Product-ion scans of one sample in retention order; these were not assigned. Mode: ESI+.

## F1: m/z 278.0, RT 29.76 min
276.1 225
276.3 24
277.6 25
278.0 999
278.3 309

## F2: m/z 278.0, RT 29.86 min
276.2 202
278.0 999
278.3 479

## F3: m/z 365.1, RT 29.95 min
363.1 53
363.3 84
365.2 999

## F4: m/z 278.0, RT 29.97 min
276.1 114
278.1 999
278.3 275

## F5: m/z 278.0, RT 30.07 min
276.0 151
278.0 999
278.2 451

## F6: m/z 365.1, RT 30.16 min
363.1 160
365.1 999
365.4 210

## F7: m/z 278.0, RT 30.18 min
276.1 71
278.0 999
278.2 269

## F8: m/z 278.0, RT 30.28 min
276.1 350
278.0 999
278.2 462

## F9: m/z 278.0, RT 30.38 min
275.9 70
276.1 535
278.1 999
278.3 87

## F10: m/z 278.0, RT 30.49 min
275.9 46
276.2 271
278.2 999

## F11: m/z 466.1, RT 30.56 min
465.1 663
466.1 999

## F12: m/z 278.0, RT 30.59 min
275.9 234
276.2 77
278.1 999

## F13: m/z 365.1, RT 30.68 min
363.0 335
365.1 999

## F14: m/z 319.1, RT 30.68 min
317.1 300
319.1 999

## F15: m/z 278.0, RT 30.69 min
275.9 347
276.2 112
278.1 999

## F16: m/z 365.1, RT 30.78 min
363.2 718
365.2 999

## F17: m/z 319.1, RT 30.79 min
317.1 164
319.1 999

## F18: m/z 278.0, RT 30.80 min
276.2 266
278.0 999
278.2 619

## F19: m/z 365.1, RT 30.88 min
363.2 497
365.2 999

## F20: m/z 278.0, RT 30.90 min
276.1 118
278.1 999
278.3 41

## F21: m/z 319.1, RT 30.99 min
319.1 999
319.2 314

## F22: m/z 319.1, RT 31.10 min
319.1 999
319.3 232

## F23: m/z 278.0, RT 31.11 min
275.5 126
276.2 37
277.9 999
278.2 896

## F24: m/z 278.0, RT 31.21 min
276.7 25
277.1 999
277.3 74
277.9 232
278.2 175

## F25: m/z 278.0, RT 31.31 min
276.2 600
278.1 999
278.3 116

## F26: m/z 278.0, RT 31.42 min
276.2 664
278.0 999
278.2 749

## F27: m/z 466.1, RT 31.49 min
465.0 240
465.2 999
465.5 150
466.1 52

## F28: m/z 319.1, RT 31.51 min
317.2 347
317.6 93
319.1 999

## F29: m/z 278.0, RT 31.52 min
275.9 170
276.4 143
277.9 999
278.2 301

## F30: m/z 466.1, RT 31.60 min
464.9 523
465.2 999
465.5 165
466.1 57

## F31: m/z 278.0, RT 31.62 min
275.9 471
276.4 229
278.0 999
278.2 406

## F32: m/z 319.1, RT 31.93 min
318.0 171
319.2 999

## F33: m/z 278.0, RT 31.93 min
208.8 208
276.1 999
276.3 160
277.9 580
278.3 476

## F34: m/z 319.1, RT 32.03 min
317.1 126
319.2 999

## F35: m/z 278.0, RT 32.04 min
208.8 127
276.1 434
276.3 148
278.2 999

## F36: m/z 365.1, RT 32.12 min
363.2 132
365.3 999

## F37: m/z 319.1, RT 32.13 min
317.1 265
319.1 999

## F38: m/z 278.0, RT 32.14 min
276.1 527
276.2 95
278.1 999

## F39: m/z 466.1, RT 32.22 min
465.3 999
465.9 209

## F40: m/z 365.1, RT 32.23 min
363.2 149
365.2 999
365.3 515

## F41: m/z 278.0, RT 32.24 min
276.1 860
278.0 721
278.3 999

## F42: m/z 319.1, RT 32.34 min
317.2 140
319.1 999

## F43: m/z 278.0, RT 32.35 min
276.2 324
278.0 453
278.3 999

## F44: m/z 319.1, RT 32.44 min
318.1 100
318.3 52
319.1 999

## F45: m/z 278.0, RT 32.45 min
276.2 473
276.2 54
278.2 999

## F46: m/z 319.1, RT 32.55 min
318.2 295
319.1 999
319.4 24

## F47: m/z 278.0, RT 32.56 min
276.1 316
278.1 999
278.2 102

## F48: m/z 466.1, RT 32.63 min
464.0 342
466.0 999

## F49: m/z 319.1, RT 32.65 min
317.0 74
319.1 999

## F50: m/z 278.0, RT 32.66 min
276.2 381
278.1 999
278.4 140

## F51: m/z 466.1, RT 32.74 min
464.1 999
466.1 927

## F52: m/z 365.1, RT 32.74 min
363.3 444
365.1 999

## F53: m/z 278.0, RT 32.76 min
275.1 207
276.1 785
276.5 46
278.2 999
278.4 104

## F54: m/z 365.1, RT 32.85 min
363.3 300
365.1 999

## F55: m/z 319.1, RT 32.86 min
318.2 27
319.1 999

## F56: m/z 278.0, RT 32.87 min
275.1 503
276.1 999
276.5 119
278.0 506
278.2 783

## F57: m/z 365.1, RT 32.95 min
362.0 47
363.1 9
365.1 999

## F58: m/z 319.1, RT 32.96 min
318.2 37
319.1 999

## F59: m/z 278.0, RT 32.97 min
273.8 55
276.1 929
278.1 999

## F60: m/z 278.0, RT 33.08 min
273.8 54
276.1 999
278.1 841

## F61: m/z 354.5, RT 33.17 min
129.1 46
131.1 33
173.0 49
295.2 39
313.3 267
313.6 70
331.3 999
331.7 189
332.1 42
332.5 41
335.2 80
337.2 54
354.3 255
354.7 53

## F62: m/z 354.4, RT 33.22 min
131.2 21
147.2 34
223.1 25
239.0 25
295.2 97
313.3 147
331.3 999
331.7 137
332.2 47
332.6 24
333.3 29
335.1 78
336.1 20
354.3 157

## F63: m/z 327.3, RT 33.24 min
153.0 172
161.2 87
169.3 88
197.1 125
215.2 91
245.2 159
249.3 111
252.9 315
263.1 123
267.1 187
303.2 183
307.0 92
309.2 567
327.2 999

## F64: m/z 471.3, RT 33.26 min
209.1 245
251.1 282
255.2 269
267.1 633
283.1 347
297.2 266
311.1 574
323.1 513
339.0 235
395.2 280
397.2 272
413.0 229
452.2 999
453.2 643

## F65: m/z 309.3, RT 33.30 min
109.3 517
135.1 201
137.3 524
151.2 412
181.0 192
181.3 232
194.2 688
239.3 999
262.4 211
267.2 971
273.2 272
280.8 270
290.1 983
291.2 96

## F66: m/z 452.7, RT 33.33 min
157.1 121
185.2 768
228.0 93
284.9 189
296.1 259
317.2 303
335.3 505
351.1 318
393.3 999
393.7 107
406.4 369
407.0 127
417.1 630
435.1 298

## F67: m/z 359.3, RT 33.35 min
171.2 9
210.1 9
249.0 14
264.3 11
271.0 18
285.0 11
295.1 12
311.4 10
329.3 17
331.3 73
331.6 19
341.2 31
359.3 999
359.7 138

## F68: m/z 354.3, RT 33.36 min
193.1 24
209.0 54
237.0 25
265.1 29
295.3 58
307.2 30
313.3 110
313.7 25
331.3 999
331.7 161
332.3 38
333.1 31
335.1 122
354.3 161

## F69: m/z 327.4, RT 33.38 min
141.2 144
167.1 117
171.9 108
175.1 156
179.1 111
193.0 130
197.0 247
231.2 118
257.1 126
303.2 145
309.1 702
309.6 109
327.2 999
327.6 162

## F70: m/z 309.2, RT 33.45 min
145.1 999
145.5 71
179.1 396
193.3 395
233.3 288
290.3 553
290.8 46

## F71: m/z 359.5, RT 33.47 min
123.2 24
149.0 10
231.0 12
266.0 12
269.2 21
271.0 25
284.0 10
285.1 13
329.3 17
331.2 94
332.4 16
341.2 20
359.3 999
359.7 167

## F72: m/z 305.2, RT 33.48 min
169.3 58
193.0 571
193.3 82
194.0 134
208.9 54
215.1 84
243.1 50
263.2 92
270.0 75
280.7 172
281.7 66
287.1 146
305.1 999
305.5 133

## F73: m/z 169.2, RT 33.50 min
108.6 86
109.3 999
109.8 180
110.1 97
111.7 111
113.3 131
123.2 426
127.3 305
139.1 68
141.2 216
149.2 140
151.2 260
151.5 126
169.1 141

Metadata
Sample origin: Heteropterys umbellata
Mass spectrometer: Amazon SL (Bruker Daltonics amaZon series)
Study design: Stems (bark) and leaves of Heteropterys umbellata collected in two Brazilian states were extracted and analysed by LC-MS/MS in MRM mode to quantify isolated compounds. Runs also cover method validation: linearity, recovery and blanks.
Method: LC-MS/MS MRM positive mode, ion trap
Extract: 80% ethanol
Material: leaves
Dataset: Quantification and validation (MRM) of analysis - compounds isolated from Heteropterys umbellata (Malpighiaceae)
